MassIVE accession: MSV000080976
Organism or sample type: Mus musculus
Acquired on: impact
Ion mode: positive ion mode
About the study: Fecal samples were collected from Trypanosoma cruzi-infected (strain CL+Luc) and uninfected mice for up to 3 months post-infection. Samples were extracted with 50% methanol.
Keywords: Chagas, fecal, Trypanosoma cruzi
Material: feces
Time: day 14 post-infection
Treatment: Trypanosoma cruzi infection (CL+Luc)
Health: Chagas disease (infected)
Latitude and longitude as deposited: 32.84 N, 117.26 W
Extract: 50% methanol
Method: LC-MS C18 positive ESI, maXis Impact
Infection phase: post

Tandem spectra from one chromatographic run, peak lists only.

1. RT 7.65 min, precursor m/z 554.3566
<mz>89.065 117.059 117.096 131.076 142.943 175.105 175.138 233.178 313.199 389.216 389.247 447.254 505.298 518.335 525.354 525.841 526.358 554.355</mz>
<I>1 1 3 2 2 1 2 1 1 3 2 2 2 1 5 1 1 100</I>

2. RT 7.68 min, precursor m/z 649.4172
<mz>103.042 103.079 117.093 131.076 133.090 175.137 230.121 233.178 313.201 389.257 470.374 613.405 613.909 614.402 620.915 646.429 647.417 649.418</mz>
<I>2 2 3 7 2 3 2 2 2 2 2 8 8 6 2 2 3 100</I>

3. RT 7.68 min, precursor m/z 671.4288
<mz>99.085 103.079 117.095 131.074 158.078 175.138 177.114 233.179 255.160 313.202 389.259 391.198 623.363 635.412 635.922 636.428 642.425 671.429</mz>
<I>1 1 3 3 1 2 1 2 1 2 1 1 2 4 4 2 2 100</I>

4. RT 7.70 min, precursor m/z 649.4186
<mz>89.064 115.078 117.094 131.074 175.140 233.180 313.202 389.249 405.213 579.336 613.408 613.908 614.406 620.425 637.378 646.420 647.432 649.415</mz>
<I>1 1 1 3 1 2 1 1 1 1 7 3 2 2 1 1 1 100</I>

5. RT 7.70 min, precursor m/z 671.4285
<mz>87.048 103.045 117.095 131.075 157.106 175.139 233.179 313.197 333.155 348.286 391.192 449.240 635.423 635.919 642.436 642.925 669.383 671.430</mz>
<I>1 1 4 5 2 2 2 1 1 2 1 1 2 3 2 2 1 100</I>

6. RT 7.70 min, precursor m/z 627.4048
<mz>87.049 103.044 117.095 131.073 157.127 165.096 175.137 176.139 233.179 389.254 477.272 591.398 591.896 592.394 598.397 598.893 623.872 627.403</mz>
<I>1 2 3 4 1 2 2 1 1 1 1 6 4 2 1 1 1 100</I>

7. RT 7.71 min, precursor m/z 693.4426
<mz>103.043 117.094 131.074 157.126 175.135 233.172 313.198 319.140 377.181 389.249 657.428 657.927 664.441 664.945 690.434 690.469 691.436 693.442</mz>
<I>2 6 2 2 3 2 2 2 3 2 3 2 2 2 1 2 2 100</I>

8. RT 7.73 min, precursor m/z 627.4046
<mz>117.096 131.074 175.137 233.178 255.161 313.201 331.214 389.252 419.231 477.274 591.395 591.883 592.390 593.351 598.393 598.898 599.390 627.403</mz>
<I>4 2 3 1 1 1 1 1 1 1 3 2 1 1 1 1 1 100</I>

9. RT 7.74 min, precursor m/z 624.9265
<mz>99.085 103.042 108.089 117.094 147.071 175.137 255.164 303.141 361.187 419.231 477.269 535.315 591.390 593.347 598.401 598.903 621.424 622.026</mz>
<I>20 26 38 100 19 61 21 33 23 38 31 22 45 23 70 40 36 90</I>

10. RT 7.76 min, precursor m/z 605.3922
<mz>99.084 117.095 131.074 157.126 165.096 175.139 313.202 317.155 375.202 389.256 433.246 491.285 569.379 569.881 570.382 576.389 576.888 605.391</mz>
<I>1 6 2 1 5 2 2 1 1 1 1 1 2 1 1 2 2 100</I>

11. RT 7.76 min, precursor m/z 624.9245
<mz>103.042 117.095 131.074 175.138 186.125 205.114 313.202 331.211 361.189 419.224 535.310 591.394 593.350 598.403 598.904 621.419 622.030 623.387</mz>
<I>38 71 20 50 26 20 27 20 26 23 25 31 36 45 40 39 100 29</I>

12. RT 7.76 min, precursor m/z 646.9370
<mz>87.049 103.044 117.095 175.138 233.177 313.205 347.167 405.214 471.385 521.295 579.330 613.396 620.408 620.926 637.385 643.430 643.929 644.426</mz>
<I>22 34 54 55 40 45 24 48 76 25 21 50 41 27 27 100 35 23</I>

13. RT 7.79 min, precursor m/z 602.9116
<mz>87.048 103.042 117.095 165.095 175.137 313.201 371.240 375.200 433.237 491.284 549.320 569.379 569.886 576.386 576.893 599.410 599.891 601.360</mz>
<I>22 50 100 86 55 29 24 28 30 40 39 46 33 81 59 24 24 21</I>

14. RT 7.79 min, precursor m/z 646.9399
<mz>81.036 87.047 117.096 157.126 175.140 233.181 347.170 463.254 471.381 613.405 613.906 621.417 637.395 643.305 643.428 643.936 644.451 645.391</mz>
<I>23 26 100 28 52 38 24 31 71 43 24 33 33 25 88 41 23 45</I>

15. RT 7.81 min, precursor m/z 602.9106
<mz>99.083 103.042 117.093 157.107 165.094 175.138 317.159 375.200 389.252 433.238 491.291 549.312 569.379 576.391 576.887 599.402 599.902 601.358</mz>
<I>22 28 47 22 100 52 37 40 35 25 27 29 26 61 42 36 32 27</I>

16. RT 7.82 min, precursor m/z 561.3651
<mz>117.095 131.072 525.351 525.852 526.355 526.860 558.024 558.361 558.426 558.688 559.027 559.373 559.406 561.363</mz>
<I>3 5 39 23 13 6 11 16 4 7 7 5 4 100</I>

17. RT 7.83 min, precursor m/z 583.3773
<mz>81.036 115.080 117.059 117.095 131.075 145.089 175.138 176.139 233.178 331.176 339.290 356.279 447.254 505.292 554.375 554.877 555.387 583.377</mz>
<I>1 2 2 3 4 2 3 1 2 1 2 1 2 2 6 3 1 100</I>

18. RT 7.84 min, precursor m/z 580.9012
<mz>117.096 131.076 145.091 175.136 313.196 339.293 389.216 390.227 447.258 505.300 545.368 547.364 554.374 554.879 555.364 563.350 577.359 579.364</mz>
<I>96 30 29 43 22 31 35 27 33 32 21 46 100 50 22 25 46 26</I>

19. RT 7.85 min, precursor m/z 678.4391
<mz>103.077 117.094 131.074 642.426 642.935 643.432 674.922 675.428 676.417 676.467 678.438</mz>
<I>3 3 20 13 10 6 3 4 3 3 100</I>

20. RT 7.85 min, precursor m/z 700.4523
<mz>103.075 115.081 117.094 131.073 133.091 184.076 229.154 233.178 664.430 664.944 671.958 700.448</mz>
<I>2 2 3 9 2 29 2 4 8 8 3 100</I>

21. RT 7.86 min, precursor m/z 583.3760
<mz>117.095 131.073 145.088 175.136 255.161 313.200 331.175 331.206 339.288 389.216 447.256 528.029 554.374 554.872 555.381 555.872 563.347 583.376</mz>
<I>2 1 2 4 1 1 1 1 2 3 2 2 4 3 1 1 3 100</I>

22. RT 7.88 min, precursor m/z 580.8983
<mz>115.078 117.095 131.082 145.088 175.137 233.179 301.159 314.210 339.288 389.236 447.256 505.305 554.373 554.881 555.381 563.349 577.392 579.351</mz>
<I>35 39 24 31 25 24 18 17 27 28 34 33 100 48 24 17 21 30</I>

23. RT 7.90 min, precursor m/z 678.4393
<mz>99.085 103.044 117.095 131.076 157.109 157.124 175.135 177.117 186.129 233.178 642.418 642.926 643.431 649.435 649.941 675.436 676.437 678.438</mz>
<I>2 1 6 6 1 1 3 1 2 2 2 4 2 2 2 2 1 100</I>

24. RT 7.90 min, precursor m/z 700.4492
<mz>99.084 115.080 117.095 131.075 157.107 157.127 175.137 184.077 186.128 233.181 291.218 313.202 371.240 447.295 449.237 664.439 671.448 700.450</mz>
<I>1 2 5 2 1 1 4 9 1 3 2 1 1 1 1 1 2 100</I>

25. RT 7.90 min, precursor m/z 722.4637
<mz>99.084 108.090 115.082 117.095 131.074 157.109 157.127 175.138 186.128 233.172 331.217 371.242 389.251 493.263 551.303 609.349 667.389 722.463</mz>
<I>2 2 2 6 2 2 3 5 2 1 2 1 2 2 3 2 1 100</I>

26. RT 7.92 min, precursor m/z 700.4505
<mz>99.084 103.043 108.090 117.096 131.073 157.107 157.126 175.137 184.078 389.252 391.196 449.236 565.327 623.364 664.442 671.448 681.403 700.450</mz>
<I>2 2 1 5 2 2 1 2 8 2 1 1 2 1 2 1 1 100</I>

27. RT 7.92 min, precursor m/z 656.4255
<mz>115.079 117.095 131.075 175.137 186.124 233.175 313.196 361.182 389.258 419.228 447.292 477.267 596.384 620.409 621.422 627.415 627.927 656.423</mz>
<I>1 5 3 4 1 2 2 2 2 1 1 2 1 3 1 1 2 100</I>

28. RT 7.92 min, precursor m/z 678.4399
<mz>87.048 103.044 117.095 131.074 175.137 313.204 347.169 389.251 405.213 463.251 521.289 545.368 579.337 637.378 649.431 649.930 675.415 678.438</mz>
<I>1 1 3 3 4 1 1 1 2 1 1 1 1 1 1 1 1 100</I>

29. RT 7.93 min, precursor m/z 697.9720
<mz>103.041 115.080 117.096 131.076 175.136 186.129 233.180 313.198 333.150 449.242 507.269 565.324 623.353 671.449 671.949 681.404 694.467 694.965</mz>
<I>28 21 67 38 47 27 23 20 20 22 24 22 29 35 30 21 100 68</I>

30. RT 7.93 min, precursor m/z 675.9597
<mz>99.085 103.043 117.094 131.075 157.106 175.137 186.128 233.178 389.250 405.210 521.290 579.335 637.379 642.427 649.432 672.453 672.934 674.413</mz>
<I>37 33 100 29 31 69 23 29 31 22 24 39 22 23 36 54 23 24</I>

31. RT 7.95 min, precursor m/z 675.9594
<mz>99.086 103.044 115.080 117.097 133.091 157.107 175.138 186.127 191.095 233.178 313.203 389.249 579.332 637.383 649.432 649.932 672.453 672.954</mz>
<I>23 37 17 100 22 23 40 24 19 17 22 32 24 28 27 23 60 25</I>

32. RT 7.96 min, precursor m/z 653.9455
<mz>99.084 103.042 115.080 117.095 131.075 157.127 175.138 233.175 313.196 331.206 361.185 419.227 447.295 477.269 593.353 627.420 650.439 651.398</mz>
<I>24 21 17 100 22 20 53 21 18 19 30 30 22 29 18 25 19 22</I>

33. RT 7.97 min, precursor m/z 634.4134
<mz>103.043 117.096 157.106 161.086 175.136 233.176 313.201 337.235 375.200 389.255 433.238 491.287 598.405 605.408 605.912 607.372 631.401 634.412</mz>
<I>2 5 2 1 2 2 2 1 2 1 1 1 2 3 1 1 2 100</I>

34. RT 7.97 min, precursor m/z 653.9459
<mz>103.043 117.095 157.108 175.138 233.181 313.200 361.187 389.251 419.227 447.301 477.268 535.311 627.419 627.922 650.442 650.940 651.397 652.397</mz>
<I>29 96 40 100 31 41 30 27 36 29 37 24 41 41 37 25 26 25</I>

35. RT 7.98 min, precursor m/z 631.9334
<mz>99.085 103.046 108.090 117.095 157.127 175.138 233.179 337.243 375.198 433.241 549.331 598.394 605.406 605.905 607.362 628.413 628.924 630.374</mz>
<I>35 38 55 90 66 93 55 37 47 65 57 50 100 53 41 75 37 57</I>

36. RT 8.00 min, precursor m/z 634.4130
<mz>99.083 103.043 108.093 117.095 175.136 233.180 331.213 375.202 389.250 433.246 491.285 492.290 549.322 605.410 605.914 607.371 632.408 634.411</mz>
<I>1 1 1 3 3 1 1 2 1 2 1 1 2 2 2 1 1 100</I>

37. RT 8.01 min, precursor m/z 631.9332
<mz>87.050 103.044 117.093 157.127 175.137 233.177 317.159 331.213 375.201 389.251 433.243 491.282 549.327 605.406 605.902 607.361 628.419 629.431</mz>
<I>36 62 100 37 88 63 27 30 76 51 58 33 33 41 31 45 62 38</I>

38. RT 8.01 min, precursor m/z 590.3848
<mz>89.064 115.082 117.094 131.072 157.106 175.137 389.260 403.227 447.295 505.342 532.682 533.023 554.371 554.878 555.378 587.361 590.384</mz>
<I>3 3 6 6 2 5 3 5 2 3 5 3 37 21 10 2 100</I>

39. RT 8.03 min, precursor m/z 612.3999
<mz>108.090 117.095 131.073 175.102 175.136 186.130 255.160 279.237 331.212 389.219 447.271 552.035 552.371 576.398 576.882 583.396 583.898 612.398</mz>
<I>2 5 2 2 2 2 2 3 2 2 2 2 2 3 3 6 3 100</I>

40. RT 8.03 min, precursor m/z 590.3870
<mz>117.096 131.073 411.368 532.684 533.019 554.377 554.871 555.379 588.380 590.385</mz>
<I>6 9 6 6 4 46 32 10 4 100</I>

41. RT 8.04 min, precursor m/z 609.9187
<mz>115.079 131.074 157.124 175.139 184.079 233.177 279.235 331.207 389.213 448.260 505.303 548.365 576.386 583.392 583.898 606.712 607.059 607.403</mz>
<I>37 45 39 49 30 48 49 32 62 31 38 33 57 100 49 30 91 72</I>

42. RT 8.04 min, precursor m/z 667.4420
<mz>103.044 117.094 131.072 175.134 313.203 405.211 606.404 627.395 627.902 628.416 634.415 634.913 663.921 664.414 664.897 664.930 665.402 665.510</mz>
<I>17 35 43 20 18 25 26 18 20 31 74 51 96 100 23 30 26 21</I>

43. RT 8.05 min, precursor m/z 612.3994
<mz>99.084 117.058 117.095 131.073 175.135 233.177 279.237 331.173 389.214 389.252 447.255 447.292 505.300 563.337 564.343 583.400 583.894 612.398</mz>
<I>1 1 3 2 2 1 1 1 1 2 2 1 2 1 1 5 3 100</I>

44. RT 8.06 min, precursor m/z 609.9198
<mz>87.046 117.057 117.095 175.136 186.129 255.161 389.213 389.249 447.258 505.294 563.343 583.389 583.901 606.394 606.732 607.058 607.385 608.361</mz>
<I>31 40 100 42 48 30 32 33 51 41 44 74 95 40 33 83 36 45</I>

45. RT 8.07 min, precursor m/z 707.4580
<mz>131.075 133.089 175.138 184.077 233.179 403.226 501.305 623.404 671.439 671.949 672.457 695.424 704.415 705.413 705.477 707.459</mz>
<I>14 3 6 41 4 3 2 2 4 4 3 3 3 2 4 100</I>

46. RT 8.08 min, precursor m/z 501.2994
<mz>498.364 499.342 501.298</mz>
<I>4 100 81</I>

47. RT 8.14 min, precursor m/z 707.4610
<mz>117.095 131.075 157.108 175.137 184.077 186.129 233.179 347.169 389.254 405.216 447.299 463.256 521.296 579.337 637.384 678.463 695.427 707.458</mz>
<I>5 1 3 4 9 2 3 2 2 1 2 2 2 2 2 1 2 100</I>

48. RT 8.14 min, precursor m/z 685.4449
<mz>103.044 117.096 157.107 172.093 175.138 186.127 233.177 361.190 389.255 419.226 447.296 477.271 535.306 593.358 651.393 656.431 656.944 685.445</mz>
<I>1 5 2 1 4 3 2 1 2 3 2 2 2 2 2 1 1 100</I>

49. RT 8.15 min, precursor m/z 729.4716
<mz>103.044 117.095 157.107 157.127 175.135 186.129 233.179 255.159 313.202 389.253 447.291 507.277 565.324 623.362 681.404 700.465 727.464 729.471</mz>
<I>2 8 3 2 5 3 2 2 3 3 3 3 3 2 3 2 2 100</I>

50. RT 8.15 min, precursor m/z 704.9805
<mz>99.085 103.043 117.094 157.109 157.125 175.136 184.077 186.127 233.177 389.254 405.209 463.251 579.337 637.383 678.455 695.419 701.469 701.973</mz>
<I>12 16 40 11 13 30 100 12 22 11 11 15 15 10 15 14 25 16</I>

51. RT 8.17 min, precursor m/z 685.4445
<mz>99.086 103.042 117.095 157.108 175.138 186.127 233.177 313.202 361.191 389.249 419.226 447.291 477.270 535.309 593.353 651.395 656.439 685.445</mz>
<I>1 2 4 1 4 2 2 2 2 2 2 1 3 2 3 2 2 100</I>

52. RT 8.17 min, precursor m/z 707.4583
<mz>103.044 115.078 117.095 157.108 175.137 184.077 186.128 233.177 313.198 331.211 389.252 447.294 463.252 521.296 579.339 695.425 704.439 707.458</mz>
<I>3 2 5 2 3 14 2 2 2 2 4 2 2 2 2 3 2 100</I>

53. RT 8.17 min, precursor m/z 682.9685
<mz>87.049 99.086 103.043 117.095 131.074 157.126 175.136 186.130 233.179 313.202 361.186 389.249 419.228 593.355 651.396 656.444 679.454 679.965</mz>
<I>24 24 45 100 23 45 70 26 55 31 26 30 39 26 32 25 69 34</I>

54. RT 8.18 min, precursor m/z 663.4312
<mz>99.085 103.043 108.090 117.095 157.107 175.136 233.176 313.199 375.198 389.251 433.241 447.294 491.293 505.337 549.328 607.371 661.455 663.433</mz>
<I>2 2 1 3 1 4 1 1 2 2 2 1 1 1 1 2 2 100</I>

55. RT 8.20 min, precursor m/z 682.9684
<mz>99.083 117.094 157.107 157.128 175.137 205.108 233.177 389.256 419.223 447.297 477.268 535.313 593.352 651.392 656.445 679.459 679.960 680.460</mz>
<I>24 100 25 42 81 32 39 34 40 25 46 24 28 52 44 90 46 36</I>

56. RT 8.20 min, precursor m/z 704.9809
<mz>103.043 115.081 117.096 157.108 175.137 184.077 185.081 233.178 331.211 389.254 637.378 678.456 695.428 700.970 701.472 701.974 703.442</mz>
<I>5 6 16 5 16 100 6 5 5 7 5 5 5 7 36 27 5</I>

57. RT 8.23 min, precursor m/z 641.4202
<mz>117.097 157.128 233.181 331.217 371.247 389.213 447.259 447.285 505.313 563.346 581.387 581.724 586.390 612.416 612.922 621.382 639.405 641.417</mz>
<I>7 4 4 2 2 5 2 3 2 3 6 3 2 5 3 3 3 100</I>

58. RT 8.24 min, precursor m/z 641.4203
<mz>117.057 117.094 157.110 157.126 175.138 233.179 331.211 389.210 389.247 447.263 505.296 563.336 581.719 612.416 612.912 613.422 621.386 641.419</mz>
<I>2 3 1 2 3 2 2 2 2 3 2 2 2 5 3 2 2 100</I>

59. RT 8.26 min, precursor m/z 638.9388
<mz>87.050 108.090 117.058 117.095 157.107 157.125 175.137 233.179 313.204 389.255 447.263 563.343 581.716 612.409 612.925 613.416 635.419 636.072</mz>
<I>29 32 33 100 40 28 51 34 28 38 32 39 32 47 28 28 38 38</I>

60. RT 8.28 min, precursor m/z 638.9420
<mz>99.084 117.059 117.095 157.107 175.136 233.179 331.177 447.260 505.306 563.366 581.387 612.416 612.919 621.381 635.434 635.738 636.076 637.438</mz>
<I>30 37 86 29 65 34 33 53 59 35 37 100 29 42 86 48 29 32</I>

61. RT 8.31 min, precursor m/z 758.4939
<mz>99.085 117.095 131.075 157.106 157.128 158.080 175.137 186.128 291.220 313.204 331.214 389.251 447.298 505.333 507.277 681.408 739.453 758.493</mz>
<I>2 6 2 2 2 2 5 3 2 2 2 3 2 3 2 2 2 100</I>

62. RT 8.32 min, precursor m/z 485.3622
<mz>483.385 485.362</mz>
<I>13 100</I>

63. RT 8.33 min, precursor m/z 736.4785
<mz>103.043 115.080 117.096 157.108 157.127 175.138 186.126 233.180 347.170 389.255 405.211 447.295 521.292 579.338 637.380 695.422 707.470 736.480</mz>
<I>3 2 6 2 3 4 2 3 2 2 2 2 2 2 2 2 2 100</I>

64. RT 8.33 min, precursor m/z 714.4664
<mz>103.042 117.095 157.123 175.137 186.130 233.176 313.200 331.211 361.186 389.257 419.229 447.299 477.269 505.336 593.354 651.397 709.436 714.466</mz>
<I>2 6 2 4 2 2 2 2 1 3 2 2 2 2 3 2 3 100</I>

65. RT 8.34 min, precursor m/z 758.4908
<mz>99.084 115.079 117.095 157.108 157.126 175.138 186.128 215.149 233.178 313.196 389.255 391.199 507.278 565.321 623.364 681.410 739.452 758.492</mz>
<I>2 2 8 2 2 7 2 2 5 2 3 3 2 3 4 3 3 100</I>

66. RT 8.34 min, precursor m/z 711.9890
<mz>99.084 103.043 115.080 117.095 157.107 157.126 175.137 186.127 233.177 291.221 419.228 447.299 477.267 535.310 651.393 708.473 708.974 709.442</mz>
<I>27 26 29 100 36 39 61 23 51 25 25 33 30 28 62 26 22 31</I>

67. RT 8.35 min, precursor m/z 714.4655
<mz>87.049 99.085 117.095 157.107 157.125 175.138 186.128 233.178 371.245 389.251 419.226 447.294 477.270 535.314 593.354 651.392 709.435 714.466</mz>
<I>1 1 6 2 2 3 3 2 2 2 2 2 1 2 2 3 3 100</I>

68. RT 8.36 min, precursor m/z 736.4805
<mz>115.080 117.094 157.107 157.124 175.138 186.129 233.178 313.200 389.255 447.300 463.258 505.338 521.303 579.340 621.425 637.380 695.417 736.481</mz>
<I>2 6 2 2 5 3 3 3 3 2 2 2 2 2 2 2 3 100</I>

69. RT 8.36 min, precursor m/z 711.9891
<mz>99.084 103.043 117.095 147.070 157.107 157.125 175.137 186.129 233.176 361.184 389.252 419.227 447.294 477.270 593.352 651.393 708.465 709.439</mz>
<I>49 52 100 31 41 58 75 41 53 30 42 33 35 40 26 31 48 50</I>

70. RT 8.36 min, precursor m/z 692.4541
<mz>87.048 117.096 157.109 157.124 175.136 186.128 233.179 313.202 389.248 433.241 447.292 491.282 549.329 607.378 663.449 665.408 689.445 692.453</mz>
<I>2 4 2 2 5 2 3 2 3 3 2 2 2 2 2 2 2 100</I>

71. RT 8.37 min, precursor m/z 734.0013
<mz>99.086 115.079 117.095 118.098 157.127 175.138 233.180 371.244 389.257 505.334 521.298 579.342 637.385 695.420 729.993 730.499 730.995 731.483</mz>
<I>27 38 84 23 28 70 31 20 23 23 30 38 34 21 39 100 93 22</I>

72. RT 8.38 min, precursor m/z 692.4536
<mz>103.043 117.095 157.109 157.123 175.137 313.201 331.214 371.245 375.201 389.255 433.241 447.296 491.283 505.341 549.323 607.369 665.410 692.453</mz>
<I>2 5 2 2 4 2 2 2 2 2 2 3 2 2 2 2 2 100</I>

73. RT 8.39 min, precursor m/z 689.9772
<mz>99.085 117.095 157.107 175.138 186.130 233.176 331.207 375.206 389.253 433.241 491.281 505.332 549.319 607.365 663.446 663.960 665.415 686.464</mz>
<I>31 100 31 70 29 43 35 35 46 31 40 31 35 34 41 41 40 40</I>

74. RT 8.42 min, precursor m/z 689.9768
<mz>99.084 115.081 117.095 157.109 157.125 175.138 233.179 375.199 389.253 433.236 447.298 491.281 549.330 630.089 630.416 665.404 686.467 686.973</mz>
<I>28 33 100 30 40 51 41 28 31 33 32 28 32 27 30 42 59 39</I>
